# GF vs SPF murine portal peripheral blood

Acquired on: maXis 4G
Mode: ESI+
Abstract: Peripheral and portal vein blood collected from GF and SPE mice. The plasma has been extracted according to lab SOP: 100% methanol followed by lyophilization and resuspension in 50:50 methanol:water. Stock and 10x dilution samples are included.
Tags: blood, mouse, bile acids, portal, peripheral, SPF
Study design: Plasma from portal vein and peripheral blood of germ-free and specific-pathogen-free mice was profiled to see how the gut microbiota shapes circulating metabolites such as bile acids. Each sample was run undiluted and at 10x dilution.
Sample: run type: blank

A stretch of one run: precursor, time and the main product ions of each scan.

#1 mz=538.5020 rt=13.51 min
507.497 / 100%
498.493 / 42%
395.473 / 18%
498.991 / 15%
458.837 / 14%
247.933 / 11%
275.933 / 11%
461.502 / 10%
429.740 / 10%
493.913 / 10%
510.010 / 10%
248.901 / 9%
335.341 / 9%
518.537 / 9%

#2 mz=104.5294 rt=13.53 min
90.021 / 100%
99.027 / 20%
81.016 / 17%
88.008 / 14%
84.961 / 14%
93.021 / 11%
100.017 / 10%
97.030 / 9%
87.949 / 8%
97.009 / 8%

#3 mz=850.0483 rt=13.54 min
807.997 / 100%
850.044 / 34%
808.993 / 18%
359.944 / 15%
675.986 / 11%
245.937 / 8%
248.918 / 8%
810.004 / 8%
618.630 / 8%
825.463 / 7%
690.674 / 7%
666.300 / 7%
709.442 / 7%
648.301 / 7%

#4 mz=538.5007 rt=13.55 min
507.497 / 100%
498.493 / 60%
480.480 / 32%
451.492 / 24%
507.988 / 19%
465.833 / 18%
214.921 / 16%
247.930 / 16%
224.938 / 16%
332.737 / 15%
457.298 / 15%
436.796 / 15%
498.992 / 15%
124.083 / 14%

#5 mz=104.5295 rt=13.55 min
90.021 / 100%
99.025 / 84%
81.016 / 70%
87.005 / 27%
102.005 / 19%
88.027 / 19%
97.010 / 17%
77.019 / 16%
78.000 / 15%
94.014 / 13%
97.021 / 13%
101.033 / 13%
98.010 / 12%
84.017 / 11%

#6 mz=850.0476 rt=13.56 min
808.006 / 100%
808.997 / 15%
850.035 / 11%
676.991 / 9%
206.929 / 7%
236.961 / 7%
214.919 / 7%
782.702 / 7%
675.962 / 6%
410.489 / 6%
491.966 / 5%
696.976 / 5%
712.712 / 5%
89.063 / 5%

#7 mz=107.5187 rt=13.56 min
93.022 / 100%
87.007 / 24%
84.016 / 16%
95.012 / 15%
75.010 / 8%
86.009 / 7%
105.029 / 7%
78.001 / 7%
96.014 / 7%
80.011 / 5%
86.029 / 5%
82.984 / 4%
97.025 / 4%
98.015 / 4%

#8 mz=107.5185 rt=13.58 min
93.021 / 100%
84.016 / 28%
86.008 / 19%
102.025 / 15%
95.015 / 13%
75.010 / 11%
96.010 / 10%
87.005 / 9%
99.015 / 6%
105.016 / 5%
82.982 / 5%
77.004 / 3%

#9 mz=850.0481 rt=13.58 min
808.001 / 100%
809.003 / 44%
850.048 / 32%
675.972 / 16%
563.971 / 10%
299.924 / 9%
685.435 / 9%
809.995 / 9%
482.845 / 8%
212.922 / 8%
227.929 / 7%
654.841 / 7%
607.864 / 7%
655.987 / 7%

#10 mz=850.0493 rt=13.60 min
808.005 / 100%
850.045 / 30%
808.996 / 24%
299.929 / 9%
675.975 / 7%
247.931 / 7%
214.916 / 7%
676.338 / 6%
653.964 / 5%
728.469 / 5%
177.009 / 5%
369.775 / 5%
626.189 / 5%
726.123 / 5%

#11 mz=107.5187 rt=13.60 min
93.022 / 100%
84.016 / 34%
87.005 / 20%
95.013 / 15%
96.011 / 13%
75.011 / 11%
94.023 / 6%
77.002 / 6%
82.986 / 5%
102.027 / 5%
99.003 / 3%
105.020 / 3%
104.014 / 3%
86.008 / 3%

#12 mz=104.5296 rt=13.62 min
90.021 / 100%
81.016 / 57%
99.025 / 21%
92.019 / 20%
101.032 / 19%
96.010 / 15%
98.027 / 14%
83.994 / 14%
91.010 / 13%
97.009 / 13%
82.024 / 12%
80.988 / 11%
89.965 / 9%
81.963 / 8%

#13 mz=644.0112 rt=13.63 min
644.010 / 100%
622.016 / 26%
205.090 / 22%
300.924 / 22%
578.390 / 21%
246.167 / 20%
543.775 / 20%
523.209 / 20%
143.862 / 20%
482.445 / 20%
595.705 / 19%
481.302 / 18%
522.235 / 18%
243.814 / 18%

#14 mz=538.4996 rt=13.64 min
507.496 / 100%
498.487 / 72%
508.002 / 47%
516.497 / 18%
498.989 / 17%
238.957 / 16%
229.922 / 15%
480.478 / 14%
454.942 / 14%
252.791 / 13%
347.815 / 12%
470.928 / 12%
511.351 / 12%
247.931 / 12%

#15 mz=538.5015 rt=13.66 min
498.498 / 100%
507.496 / 87%
433.971 / 23%
519.010 / 22%
493.783 / 21%
513.778 / 20%
454.937 / 19%
384.166 / 19%
357.750 / 18%
83.050 / 18%
229.915 / 17%
423.847 / 17%
464.767 / 17%
518.711 / 16%

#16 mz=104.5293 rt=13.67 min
90.020 / 100%
99.027 / 63%
88.026 / 19%
93.025 / 17%
97.993 / 15%
98.976 / 14%
77.999 / 13%
81.016 / 12%
82.982 / 12%
99.132 / 10%
76.935 / 9%
84.962 / 8%
98.015 / 6%
99.003 / 5%

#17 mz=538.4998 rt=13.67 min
507.497 / 100%
498.494 / 99%
489.485 / 30%
519.509 / 22%
338.792 / 17%
272.794 / 16%
354.871 / 16%
425.130 / 16%
439.743 / 16%
470.758 / 16%
118.043 / 16%
268.929 / 16%
446.374 / 16%
268.252 / 15%

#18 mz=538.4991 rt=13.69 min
507.504 / 100%
498.491 / 73%
488.490 / 21%
510.001 / 20%
520.857 / 19%
444.819 / 18%
189.982 / 17%
454.954 / 17%
95.010 / 16%
274.969 / 16%
229.919 / 16%
209.051 / 15%
406.232 / 15%
519.004 / 15%

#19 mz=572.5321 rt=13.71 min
526.502 / 100%
527.013 / 32%
187.998 / 25%
319.931 / 24%
537.000 / 22%
149.012 / 22%
527.990 / 20%
535.510 / 19%
528.023 / 17%
351.917 / 17%
474.352 / 16%
526.623 / 15%
543.520 / 15%
375.771 / 15%

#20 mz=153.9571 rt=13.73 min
113.965 / 100%
130.968 / 75%
148.979 / 57%
131.975 / 56%
111.971 / 23%
83.931 / 22%
112.956 / 22%
132.960 / 19%
109.959 / 17%
121.033 / 16%
131.918 / 14%
102.040 / 13%
108.034 / 13%
131.159 / 13%

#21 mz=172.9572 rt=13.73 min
131.931 / 100%
132.005 / 59%
149.942 / 58%
150.013 / 50%
84.963 / 26%
130.965 / 22%
143.996 / 20%
148.979 / 18%
132.962 / 16%
90.903 / 14%
112.954 / 14%
89.939 / 13%
155.975 / 12%
140.008 / 11%

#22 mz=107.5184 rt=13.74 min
93.022 / 100%
84.017 / 40%
75.011 / 14%
95.011 / 14%
105.031 / 14%
96.012 / 13%
86.006 / 11%
87.003 / 7%
102.025 / 7%
94.022 / 6%
82.983 / 6%
77.002 / 5%
89.064 / 4%
90.903 / 3%

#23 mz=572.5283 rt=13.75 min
526.505 / 100%
164.988 / 21%
131.005 / 10%
527.507 / 9%
481.491 / 8%
333.868 / 8%
433.927 / 8%
404.818 / 7%
151.980 / 7%
317.290 / 7%
229.926 / 7%
448.421 / 7%
450.017 / 7%
463.758 / 7%

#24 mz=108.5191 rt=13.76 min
87.005 / 100%
96.010 / 58%
86.008 / 25%
78.001 / 16%
95.013 / 9%
77.003 / 6%
105.017 / 6%
98.013 / 3%

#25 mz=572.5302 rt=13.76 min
526.505 / 100%
527.001 / 41%
229.931 / 22%
131.077 / 21%
458.885 / 20%
515.554 / 20%
191.054 / 20%
433.937 / 19%
149.012 / 18%
229.036 / 18%
536.987 / 18%
469.011 / 18%
489.865 / 17%
435.812 / 17%

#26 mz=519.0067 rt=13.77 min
507.498 / 100%
498.495 / 64%
247.932 / 31%
329.240 / 31%
263.988 / 25%
420.321 / 20%
434.999 / 20%
304.835 / 20%
450.278 / 20%
334.836 / 19%
508.745 / 19%
286.827 / 18%
401.843 / 18%
451.952 / 18%

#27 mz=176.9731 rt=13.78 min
131.003 / 100%
149.015 / 71%
167.024 / 29%
158.963 / 18%
176.973 / 15%
146.960 / 14%
128.953 / 11%
135.928 / 9%
84.960 / 8%
164.986 / 8%
137.018 / 7%
100.992 / 7%
117.944 / 7%
82.979 / 6%

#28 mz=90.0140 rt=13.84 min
87.006 / 100%
78.000 / 29%
88.025 / 11%
82.999 / 7%
88.004 / 5%
79.019 / 5%

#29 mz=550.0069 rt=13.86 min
526.996 / 100%
115.959 / 39%
133.971 / 25%
527.495 / 24%
526.520 / 18%
470.983 / 17%
247.934 / 13%
484.347 / 12%
229.921 / 10%
268.935 / 10%
498.227 / 9%
324.874 / 9%
527.983 / 9%
437.466 / 9%

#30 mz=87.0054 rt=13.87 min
84.016 / 100%
75.010 / 11%

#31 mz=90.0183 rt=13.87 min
87.006 / 100%
78.000 / 19%
88.024 / 6%
79.019 / 5%
82.999 / 4%
88.005 / 4%

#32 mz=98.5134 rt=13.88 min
87.006 / 100%
96.011 / 67%
78.000 / 25%
93.004 / 5%
88.023 / 5%
95.016 / 5%
86.008 / 4%
88.004 / 3%

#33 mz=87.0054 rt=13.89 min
87.006 / 100%
84.018 / 51%
74.980 / 26%
78.002 / 25%
75.013 / 21%
82.982 / 14%

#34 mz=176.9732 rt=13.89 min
131.003 / 100%
149.012 / 96%
167.028 / 45%
128.955 / 39%
98.980 / 17%
150.019 / 16%
84.960 / 16%
140.956 / 16%
155.031 / 16%
146.963 / 14%
131.977 / 12%
153.955 / 12%
149.987 / 11%
141.992 / 10%

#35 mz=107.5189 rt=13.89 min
93.022 / 100%
84.016 / 42%
87.006 / 37%
86.008 / 28%
75.011 / 24%
96.012 / 22%
78.000 / 21%
102.025 / 9%
81.998 / 8%
77.001 / 7%
98.950 / 7%
106.019 / 7%
82.986 / 5%
88.934 / 4%

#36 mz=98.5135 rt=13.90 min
87.005 / 100%
96.011 / 75%
78.000 / 16%
97.010 / 12%
90.004 / 9%
86.007 / 7%
80.993 / 5%
89.108 / 5%
89.939 / 4%

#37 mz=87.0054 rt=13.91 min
84.016 / 100%
87.004 / 45%
75.009 / 26%

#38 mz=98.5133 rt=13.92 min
87.005 / 100%
96.011 / 58%
78.002 / 13%
97.009 / 10%
82.998 / 5%
88.025 / 5%
86.007 / 4%
87.074 / 4%
95.012 / 4%
90.949 / 3%
80.945 / 3%
88.003 / 3%

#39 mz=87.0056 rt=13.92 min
84.016 / 100%
75.012 / 38%
85.013 / 38%
87.006 / 18%

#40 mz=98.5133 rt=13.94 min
96.011 / 100%
87.005 / 81%
78.000 / 32%
82.998 / 21%
95.011 / 8%
86.003 / 7%
87.035 / 6%

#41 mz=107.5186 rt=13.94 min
93.021 / 100%
86.007 / 47%
75.012 / 46%
84.017 / 39%
96.010 / 35%
87.004 / 24%
102.026 / 16%
81.999 / 13%
105.041 / 13%
100.015 / 12%
104.038 / 12%
95.013 / 10%
97.955 / 10%
99.017 / 10%

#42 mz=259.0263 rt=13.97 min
223.050 / 100%
149.014 / 64%
184.993 / 42%
131.002 / 32%
166.982 / 22%
167.021 / 17%
201.956 / 16%
198.901 / 14%
186.058 / 13%
203.002 / 12%
123.117 / 11%
195.169 / 11%
195.959 / 11%
224.903 / 11%

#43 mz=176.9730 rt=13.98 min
131.004 / 100%
149.012 / 92%
146.963 / 75%
128.952 / 73%
167.023 / 55%
176.973 / 40%
158.962 / 38%
135.946 / 22%
153.956 / 21%
157.015 / 17%
162.970 / 17%
112.027 / 14%
115.979 / 13%
150.017 / 12%

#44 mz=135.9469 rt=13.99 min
135.949 / 100%
113.964 / 68%
113.015 / 48%
134.043 / 43%
96.013 / 39%
114.967 / 32%
89.019 / 27%
115.038 / 27%
87.004 / 26%
89.944 / 23%
114.033 / 22%
125.026 / 22%
85.054 / 20%
93.959 / 20%

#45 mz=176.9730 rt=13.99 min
149.013 / 100%
131.003 / 88%
158.961 / 79%
128.952 / 50%
167.024 / 49%
146.964 / 33%
176.976 / 26%
117.938 / 13%
116.984 / 11%
126.965 / 11%
150.017 / 10%
116.955 / 10%
139.011 / 10%
74.976 / 9%

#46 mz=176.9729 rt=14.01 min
131.001 / 100%
149.013 / 56%
167.025 / 40%
158.966 / 27%
132.008 / 14%
159.966 / 12%
156.997 / 12%
176.977 / 12%
98.977 / 11%
149.993 / 11%
141.959 / 10%
106.980 / 10%
127.912 / 9%
164.983 / 9%

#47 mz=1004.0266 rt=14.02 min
943.992 / 100%
944.988 / 24%
945.975 / 10%
1001.961 / 7%
639.707 / 7%
580.619 / 6%
848.640 / 6%
774.853 / 5%
822.375 / 5%
826.601 / 5%
654.815 / 5%
625.733 / 5%
217.055 / 5%
233.120 / 5%

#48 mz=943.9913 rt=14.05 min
943.991 / 100%
622.019 / 13%
711.865 / 12%
436.196 / 11%
923.001 / 11%
609.184 / 10%
796.264 / 10%
387.932 / 8%
630.647 / 8%
605.180 / 8%
807.823 / 8%
837.710 / 7%
441.663 / 7%
480.687 / 7%

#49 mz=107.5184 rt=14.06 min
93.021 / 100%
86.009 / 20%
87.004 / 19%
75.011 / 14%
79.000 / 11%
97.009 / 11%
84.015 / 9%
88.006 / 9%
94.024 / 9%
96.012 / 9%
88.935 / 8%
85.018 / 7%
95.014 / 7%
102.028 / 6%

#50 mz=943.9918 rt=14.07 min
943.990 / 100%
833.618 / 16%
353.868 / 15%
628.361 / 15%
160.850 / 15%
623.068 / 13%
626.783 / 12%
792.816 / 12%
914.178 / 12%
733.713 / 11%
762.806 / 11%
794.729 / 10%
133.959 / 10%
729.281 / 10%

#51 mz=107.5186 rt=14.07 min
93.022 / 100%
96.010 / 48%
87.006 / 45%
84.016 / 34%
85.006 / 11%
78.002 / 10%
86.006 / 9%
105.016 / 9%
105.937 / 8%
90.901 / 6%
94.010 / 3%

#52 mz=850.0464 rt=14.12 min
807.997 / 100%
809.006 / 29%
850.057 / 13%
563.970 / 11%
675.992 / 9%
392.718 / 6%
543.958 / 6%
188.937 / 6%
246.925 / 6%
247.930 / 6%
212.941 / 5%
339.938 / 5%
402.878 / 5%
607.663 / 5%

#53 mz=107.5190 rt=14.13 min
93.023 / 100%
84.016 / 36%
75.011 / 28%
88.934 / 26%
89.937 / 19%
95.005 / 15%
95.034 / 15%
86.009 / 12%
87.007 / 9%
90.903 / 9%
96.008 / 5%

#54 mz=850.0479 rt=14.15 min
807.998 / 100%
809.001 / 19%
675.977 / 8%
359.947 / 7%
431.940 / 6%
319.933 / 6%
726.404 / 5%
216.959 / 5%
162.039 / 5%
810.000 / 5%
534.830 / 4%
613.224 / 4%
357.952 / 4%
246.919 / 4%

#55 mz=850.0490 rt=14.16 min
807.998 / 100%
808.994 / 21%
850.046 / 18%
236.958 / 5%
171.998 / 5%
675.975 / 5%
543.965 / 5%
808.146 / 4%
563.958 / 4%
674.554 / 4%
175.991 / 4%
216.950 / 4%
163.026 / 4%
729.751 / 4%

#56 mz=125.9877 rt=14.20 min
84.961 / 100%
102.971 / 12%
104.029 / 5%
98.026 / 5%
99.084 / 5%
78.999 / 5%
111.044 / 5%
116.965 / 4%
115.943 / 4%

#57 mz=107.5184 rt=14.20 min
93.022 / 100%
84.016 / 29%
89.942 / 23%
88.932 / 20%
95.019 / 13%
75.030 / 12%
105.022 / 11%
86.007 / 11%
94.027 / 11%
75.009 / 11%
87.007 / 11%
82.979 / 10%
79.022 / 5%

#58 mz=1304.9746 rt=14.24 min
701.959 / 100%
1304.968 / 57%
703.964 / 43%
683.946 / 28%
582.025 / 26%
685.947 / 24%
562.007 / 18%
711.965 / 18%
602.045 / 18%
830.098 / 18%
712.980 / 15%
704.953 / 15%
248.980 / 13%
268.932 / 13%

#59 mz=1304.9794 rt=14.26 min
701.960 / 100%
582.012 / 45%
683.943 / 40%
703.956 / 39%
1304.985 / 38%
702.967 / 23%
619.936 / 18%
601.997 / 17%
713.959 / 13%
684.049 / 12%
615.338 / 12%
362.869 / 11%
946.615 / 11%
392.935 / 10%

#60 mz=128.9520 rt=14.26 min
128.952 / 100%
98.022 / 12%
84.050 / 11%
111.064 / 11%
100.954 / 10%
100.946 / 10%
83.089 / 9%
88.983 / 9%
93.022 / 9%
88.956 / 6%
97.989 / 5%

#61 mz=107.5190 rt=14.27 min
93.022 / 100%
87.007 / 24%
88.931 / 19%
75.010 / 15%
86.896 / 14%
84.017 / 13%
86.009 / 11%
89.940 / 10%
85.052 / 10%
97.006 / 9%
97.993 / 8%
86.976 / 5%

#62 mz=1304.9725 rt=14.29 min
701.971 / 100%
703.960 / 87%
1304.981 / 49%
681.945 / 29%
702.970 / 28%
683.956 / 21%
663.972 / 20%
665.945 / 19%
685.954 / 17%
704.964 / 15%
600.528 / 15%
557.924 / 14%
582.027 / 13%
1036.550 / 12%

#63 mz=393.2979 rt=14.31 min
393.295 / 100%
365.193 / 16%
250.902 / 10%
149.028 / 9%
347.186 / 9%
329.178 / 9%
320.968 / 8%
329.955 / 8%
358.872 / 8%
134.953 / 8%
244.871 / 8%
274.872 / 8%
237.903 / 7%
309.958 / 7%

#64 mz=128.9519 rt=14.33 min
128.951 / 100%
126.054 / 11%
84.961 / 8%
102.026 / 8%
86.956 / 7%
111.970 / 6%
97.975 / 6%
100.020 / 5%
82.936 / 5%
96.021 / 3%

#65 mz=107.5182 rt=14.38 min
93.023 / 100%
86.008 / 43%
88.934 / 37%
75.014 / 31%
105.032 / 31%
89.936 / 17%
87.005 / 13%
97.009 / 13%
95.013 / 12%
90.906 / 12%
84.015 / 12%
77.001 / 11%

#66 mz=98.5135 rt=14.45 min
87.006 / 100%
96.011 / 75%
78.000 / 23%
97.011 / 9%
88.006 / 6%
82.998 / 6%
83.977 / 6%
86.008 / 5%
88.023 / 5%
96.044 / 4%

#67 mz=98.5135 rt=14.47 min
87.005 / 100%
96.012 / 55%
78.000 / 24%
97.011 / 13%
86.008 / 11%
92.002 / 7%
81.962 / 4%

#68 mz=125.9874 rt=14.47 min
84.961 / 100%
123.970 / 11%
101.016 / 8%
85.967 / 8%
88.022 / 8%
120.979 / 8%
117.103 / 7%
123.947 / 7%
109.026 / 7%
85.050 / 7%
99.006 / 7%
100.020 / 7%
112.026 / 7%
90.949 / 7%

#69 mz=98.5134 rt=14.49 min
87.005 / 100%
96.011 / 51%
88.008 / 15%
86.007 / 12%
82.983 / 9%
78.007 / 8%
86.026 / 7%
88.024 / 6%
87.119 / 4%

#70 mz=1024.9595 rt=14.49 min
1024.954 / 100%
1001.940 / 46%
922.021 / 21%
1003.946 / 20%
409.921 / 13%
510.318 / 13%
810.677 / 13%
478.342 / 12%
588.942 / 12%
512.906 / 12%
352.704 / 12%
729.110 / 12%
668.933 / 11%
789.991 / 11%

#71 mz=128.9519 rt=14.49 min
128.951 / 100%
127.046 / 24%
95.021 / 22%
88.993 / 21%
98.023 / 21%
88.971 / 20%
111.969 / 18%
120.029 / 16%
111.035 / 16%
88.957 / 15%
113.966 / 15%
119.956 / 15%
101.063 / 14%
110.031 / 11%

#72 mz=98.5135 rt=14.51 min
87.005 / 100%
96.012 / 94%
78.000 / 22%
86.006 / 7%
88.024 / 7%
78.998 / 6%
80.946 / 6%
90.945 / 3%

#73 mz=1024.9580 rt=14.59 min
1024.959 / 100%
1001.952 / 90%
1003.939 / 49%
1002.963 / 31%
570.688 / 27%
229.924 / 21%
861.973 / 20%
900.808 / 19%
348.945 / 16%
329.967 / 13%
901.997 / 13%
770.556 / 13%
802.696 / 13%
375.986 / 12%

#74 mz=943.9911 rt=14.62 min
943.986 / 100%
580.738 / 11%
779.848 / 10%
622.042 / 10%
698.211 / 9%
662.230 / 8%
717.560 / 8%
588.142 / 7%
770.699 / 6%
366.869 / 6%
737.775 / 6%
862.202 / 6%
903.926 / 6%
576.703 / 6%

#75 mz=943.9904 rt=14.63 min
943.986 / 100%
940.979 / 11%
393.770 / 9%
748.631 / 9%
857.569 / 8%
615.926 / 8%
622.022 / 8%
715.468 / 8%
769.735 / 8%
808.452 / 8%
508.655 / 8%
590.828 / 7%
704.734 / 7%
812.622 / 7%

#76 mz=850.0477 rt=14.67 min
808.000 / 100%
809.001 / 35%
850.052 / 23%
564.986 / 7%
563.959 / 5%
453.944 / 5%
243.844 / 5%
543.970 / 5%
319.957 / 5%
675.985 / 4%
693.990 / 4%
134.992 / 4%
162.967 / 4%
809.985 / 4%

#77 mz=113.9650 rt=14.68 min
113.964 / 100%
90.948 / 88%
95.015 / 23%
91.951 / 16%
109.965 / 13%
83.060 / 12%
102.992 / 12%
101.019 / 9%
86.103 / 8%
91.057 / 7%
98.005 / 5%

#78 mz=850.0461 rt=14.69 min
807.999 / 100%
850.040 / 21%
809.006 / 20%
675.979 / 14%
543.972 / 13%
563.958 / 10%
299.933 / 8%
236.955 / 8%
246.919 / 6%
245.942 / 5%
635.177 / 5%
522.771 / 5%
658.013 / 5%
401.946 / 5%

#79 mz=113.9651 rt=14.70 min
113.966 / 100%
90.948 / 73%
97.067 / 19%
80.996 / 15%
97.972 / 15%
86.059 / 13%
91.022 / 11%
100.008 / 11%
110.991 / 10%
94.013 / 9%
100.945 / 6%
96.042 / 6%
95.009 / 4%

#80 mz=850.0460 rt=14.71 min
807.997 / 100%
850.049 / 23%
809.002 / 22%
245.940 / 12%
248.917 / 12%
429.944 / 9%
676.983 / 7%
543.952 / 7%
411.949 / 6%
227.929 / 6%
523.992 / 6%
693.979 / 6%
809.068 / 6%
153.989 / 6%

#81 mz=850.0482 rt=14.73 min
808.001 / 100%
850.043 / 30%
808.996 / 23%
675.987 / 11%
359.946 / 8%
155.984 / 7%
695.989 / 7%
164.958 / 7%
431.955 / 7%
248.913 / 7%
809.065 / 7%
644.445 / 6%
492.953 / 5%
471.959 / 5%

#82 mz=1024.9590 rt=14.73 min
1001.957 / 100%
1003.931 / 76%
1002.945 / 44%
1004.936 / 36%
704.327 / 24%
483.372 / 20%
361.931 / 19%
312.862 / 18%
630.677 / 17%
770.008 / 17%
398.336 / 16%
929.361 / 16%
217.942 / 16%
289.915 / 16%

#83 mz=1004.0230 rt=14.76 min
943.992 / 100%
945.005 / 14%
945.677 / 11%
522.817 / 10%
854.534 / 10%
453.952 / 8%
83.023 / 8%
835.039 / 8%
1001.952 / 8%
947.089 / 7%
922.011 / 7%
458.926 / 7%
862.124 / 7%
387.223 / 6%

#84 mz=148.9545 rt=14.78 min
84.961 / 100%
121.967 / 68%
130.968 / 60%
105.962 / 37%
132.003 / 24%
124.968 / 23%
133.962 / 19%
125.962 / 19%
139.984 / 18%
131.964 / 17%
123.963 / 16%
101.940 / 14%
113.066 / 14%
130.011 / 14%

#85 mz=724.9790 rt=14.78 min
701.963 / 100%
724.989 / 73%
582.020 / 39%
703.956 / 38%
702.973 / 16%
562.002 / 13%
663.950 / 13%
527.787 / 13%
603.039 / 10%
603.799 / 10%
397.965 / 10%
683.973 / 10%
131.965 / 10%
599.956 / 10%

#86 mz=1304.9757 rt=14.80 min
701.960 / 100%
1304.979 / 83%
703.957 / 75%
683.947 / 41%
582.014 / 24%
681.954 / 16%
602.019 / 15%
713.951 / 15%
711.952 / 12%
702.969 / 12%
497.903 / 11%
665.956 / 11%
684.959 / 10%
685.965 / 8%

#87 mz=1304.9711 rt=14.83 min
701.961 / 100%
1304.976 / 61%
703.958 / 56%
702.964 / 26%
683.955 / 18%
582.011 / 18%
602.017 / 17%
637.949 / 15%
711.966 / 12%
555.933 / 10%
182.992 / 9%
582.053 / 9%
562.008 / 8%
601.918 / 8%

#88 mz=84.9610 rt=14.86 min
84.961 / 100%
77.009 / 15%

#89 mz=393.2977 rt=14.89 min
393.297 / 100%
391.354 / 17%
331.177 / 16%
329.177 / 14%
365.201 / 13%
165.976 / 12%
230.926 / 11%
246.914 / 11%
349.966 / 11%
258.934 / 10%
353.195 / 10%
383.413 / 10%
203.163 / 10%
168.851 / 10%

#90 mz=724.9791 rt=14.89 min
701.966 / 100%
724.980 / 92%
703.963 / 68%
681.965 / 30%
582.013 / 29%
309.954 / 26%
683.945 / 21%
562.019 / 18%
643.932 / 17%
503.027 / 16%
472.912 / 16%
511.926 / 16%
602.016 / 15%
231.993 / 15%

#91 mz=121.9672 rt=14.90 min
121.968 / 100%
90.903 / 10%
104.050 / 8%
95.054 / 8%
97.029 / 8%
103.959 / 7%
89.007 / 7%
81.071 / 7%
109.040 / 6%
79.019 / 5%
84.960 / 5%
108.943 / 5%
79.057 / 5%
